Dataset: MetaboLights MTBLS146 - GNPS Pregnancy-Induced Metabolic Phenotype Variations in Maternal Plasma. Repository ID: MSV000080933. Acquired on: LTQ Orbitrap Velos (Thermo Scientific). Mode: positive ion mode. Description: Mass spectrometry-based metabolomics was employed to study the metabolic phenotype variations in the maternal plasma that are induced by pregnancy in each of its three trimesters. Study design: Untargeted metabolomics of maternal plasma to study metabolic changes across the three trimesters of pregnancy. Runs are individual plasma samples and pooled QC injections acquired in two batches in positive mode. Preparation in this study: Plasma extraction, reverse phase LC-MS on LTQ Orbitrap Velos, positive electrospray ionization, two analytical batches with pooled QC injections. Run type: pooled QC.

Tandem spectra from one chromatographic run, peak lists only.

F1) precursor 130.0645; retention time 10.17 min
56.0490 | 2; 74.0414 | 24; 84.0986 | 100; 85.0591 | 10; 85.9997 | 11; 86.9918 | 30; 88.1100 | 14; 88.9672 | 1; 98.1207 | 10; 99.0526 | 5; 101.0713 | 4; 102.0597 | 33; 103.0924 | 5; 112.1070 | 18

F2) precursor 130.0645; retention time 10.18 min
74.0764 | 28; 84.0697 | 100; 85.0946 | 8; 86.0975 | 9; 87.0965 | 35; 89.1023 | 2; 97.0625 | 2; 98.0507 | 13; 99.0655 | 6; 100.0801 | 2; 101.0702 | 4; 102.1021 | 24; 112.0178 | 24; 113.1241 | 15

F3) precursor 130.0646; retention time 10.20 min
58.0867 | 3; 74.1089 | 23; 84.1099 | 100; 86.0565 | 11; 87.0174 | 29; 88.0781 | 13; 97.1053 | 4; 98.0751 | 11; 100.1371 | 3; 101.0808 | 5; 103.1354 | 6; 112.1125 | 14

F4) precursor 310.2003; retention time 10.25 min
91.1076 | 5; 93.1281 | 17; 121.1187 | 48; 131.1459 | 12; 144.1005 | 3; 149.1125 | 39; 157.0498 | 6; 167.1410 | 10; 251.1869 | 100; 251.8084 | 3; 266.1777 | 2; 277.3284 | 3; 278.2444 | 4; 292.2638 | 3

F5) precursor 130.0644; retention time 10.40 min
58.0857 | 7; 60.0150 | 6; 71.0796 | 5; 72.0969 | 2; 74.0701 | 38; 86.0770 | 60; 87.0402 | 42; 97.0622 | 9; 102.1025 | 100; 103.1289 | 15; 111.1310 | 3; 113.0841 | 22; 115.0662 | 3; 121.0736 | 2

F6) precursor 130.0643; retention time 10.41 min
84.0915 | 100; 85.0727 | 4; 98.0935 | 7; 99.0525 | 3; 102.0961 | 32; 102.9978 | 6; 109.1146 | 3; 112.1081 | 22

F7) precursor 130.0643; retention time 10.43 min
70.1011 | 4; 84.0830 | 100; 86.1159 | 8; 87.0432 | 16; 97.0912 | 1; 98.0976 | 4; 100.0359 | 2; 101.1288 | 1; 102.1177 | 31; 114.1141 | 3

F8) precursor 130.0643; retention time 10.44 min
57.0508 | 6; 76.0164 | 4; 82.0922 | 11; 85.1044 | 31; 86.0946 | 13; 87.1059 | 100; 99.0536 | 17; 103.1369 | 20; 109.0023 | 17; 112.0465 | 39

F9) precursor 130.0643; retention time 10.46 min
74.0693 | 7; 84.0696 | 100; 86.0628 | 16; 86.9992 | 18; 98.0090 | 5; 99.0074 | 10; 100.0603 | 2; 101.0954 | 2; 102.1264 | 35; 103.1369 | 2; 112.1466 | 20

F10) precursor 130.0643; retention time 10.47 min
74.0732 | 62; 86.1125 | 33; 87.0463 | 100; 88.0562 | 33; 99.0575 | 13; 103.1302 | 9; 112.1163 | 63

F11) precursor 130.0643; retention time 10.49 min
58.0581 | 3; 71.0865 | 3; 72.0880 | 2; 84.0465 | 100; 85.0918 | 6; 86.0819 | 10; 87.0735 | 22; 98.0997 | 7; 100.0936 | 2; 102.1378 | 25; 111.0952 | 3; 112.1542 | 23

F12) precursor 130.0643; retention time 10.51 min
55.0135 | 2; 58.0862 | 16; 69.0632 | 5; 85.0762 | 45; 87.0681 | 100; 93.9362 | 4; 99.0853 | 15; 101.0832 | 3; 103.1081 | 5; 110.1219 | 12; 113.1068 | 58

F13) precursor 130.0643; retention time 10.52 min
69.0990 | 1; 84.1065 | 100; 86.9857 | 33; 99.1130 | 5; 100.0742 | 2; 101.1155 | 2; 115.0391 | 2

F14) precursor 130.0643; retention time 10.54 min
55.9247 | 1; 71.0553 | 2; 72.1045 | 1; 84.0986 | 100; 85.0641 | 10; 87.1199 | 20

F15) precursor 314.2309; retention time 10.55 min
107.1100 | 2; 135.1482 | 13; 144.0942 | 3; 153.1066 | 20; 171.1367 | 3; 255.1992 | 100; 296.2557 | 2

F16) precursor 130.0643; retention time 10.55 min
57.0310 | 3; 84.0546 | 100; 85.0850 | 7; 86.0677 | 10; 87.0707 | 29; 91.0757 | 4; 96.0620 | 3; 97.0503 | 2; 99.0635 | 8; 101.1396 | 3; 102.1185 | 40; 103.1007 | 2; 112.0603 | 10

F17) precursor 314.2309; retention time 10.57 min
107.1102 | 1; 135.1651 | 13; 144.1240 | 2; 153.1434 | 18; 171.1057 | 2; 255.2498 | 100; 296.2766 | 2

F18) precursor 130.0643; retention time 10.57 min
60.0828 | 2; 69.9975 | 2; 71.0796 | 2; 74.0263 | 14; 84.0817 | 100; 85.0680 | 10; 86.0793 | 12; 87.0941 | 29; 98.1202 | 7; 100.0781 | 3; 102.1051 | 41; 103.0981 | 9; 112.1529 | 12; 113.1330 | 15

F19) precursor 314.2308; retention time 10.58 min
107.1459 | 2; 135.1348 | 11; 144.1554 | 2; 153.1386 | 19; 171.2208 | 3; 254.1332 | 1; 255.2210 | 100; 296.2233 | 1

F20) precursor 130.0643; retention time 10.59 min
84.0998 | 100; 86.0863 | 17; 87.0775 | 26; 95.0490 | 2; 98.1180 | 8; 101.0773 | 2; 102.0802 | 38

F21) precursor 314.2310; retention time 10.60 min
107.1111 | 2; 135.0749 | 11; 144.1232 | 2; 153.1398 | 20; 157.0503 | 1; 171.1480 | 3; 255.2009 | 100; 282.2330 | 1; 296.2141 | 2

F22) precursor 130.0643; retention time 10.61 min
58.0538 | 4; 74.1001 | 11; 84.0805 | 100; 86.0860 | 22; 87.0148 | 38; 98.0990 | 13; 98.9795 | 10; 100.1091 | 2; 101.1339 | 3; 102.1142 | 22; 103.0080 | 2; 112.1181 | 20; 113.1420 | 5; 114.9277 | 1

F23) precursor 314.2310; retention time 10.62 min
107.1411 | 2; 135.1703 | 11; 153.1256 | 20; 171.1625 | 3; 255.2075 | 100; 282.3049 | 1; 296.2207 | 2

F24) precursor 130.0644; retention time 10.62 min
57.0759 | 3; 70.0792 | 9; 84.0673 | 100; 85.0415 | 9; 85.9736 | 10; 87.0648 | 37; 98.1211 | 12; 99.0666 | 6; 100.1260 | 3; 100.9849 | 5; 102.1300 | 50; 105.8849 | 1; 114.1266 | 3; 121.0465 | 3

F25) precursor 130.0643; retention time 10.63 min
70.0663 | 8; 83.1027 | 3; 86.0934 | 23; 86.9548 | 85; 91.1024 | 21; 96.9784 | 7; 98.1076 | 24; 99.1014 | 19; 100.1171 | 8; 101.0628 | 7; 102.1266 | 100; 103.0732 | 13; 110.1011 | 5; 114.1142 | 5

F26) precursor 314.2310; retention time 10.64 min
135.1155 | 11; 144.1081 | 3; 153.1064 | 20; 171.1026 | 2; 255.1760 | 100; 296.2420 | 2

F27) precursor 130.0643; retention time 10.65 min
69.0785 | 5; 71.0796 | 6; 85.0616 | 18; 86.0116 | 19; 86.9846 | 100; 91.0869 | 5; 97.0551 | 7; 98.1270 | 23; 99.0592 | 15; 100.1195 | 5; 101.0669 | 10; 102.0887 | 99; 103.0533 | 28; 112.1400 | 29

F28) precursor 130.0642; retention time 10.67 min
56.0092 | 2; 72.0676 | 2; 73.0883 | 1; 84.1023 | 100; 86.0697 | 18; 86.9887 | 40; 91.0487 | 3; 98.0755 | 13; 99.0566 | 10; 101.1306 | 6; 103.0835 | 4; 109.1136 | 1

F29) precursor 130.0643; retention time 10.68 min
71.0385 | 1; 74.0986 | 9; 83.0487 | 2; 84.0832 | 100; 86.0796 | 12; 87.0056 | 36; 88.0989 | 16; 91.0563 | 3; 101.1099 | 4; 102.1062 | 44; 115.1343 | 4; 116.0761 | 1; 119.0907 | 1

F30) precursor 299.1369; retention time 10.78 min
212.0988 | 8; 225.1551 | 7; 226.1568 | 14; 227.1688 | 7; 239.1735 | 20; 240.1536 | 22; 254.1854 | 14; 255.1862 | 17; 257.1982 | 19; 271.2079 | 100; 272.2045 | 10; 281.2115 | 12; 282.1916 | 17; 284.1933 | 24
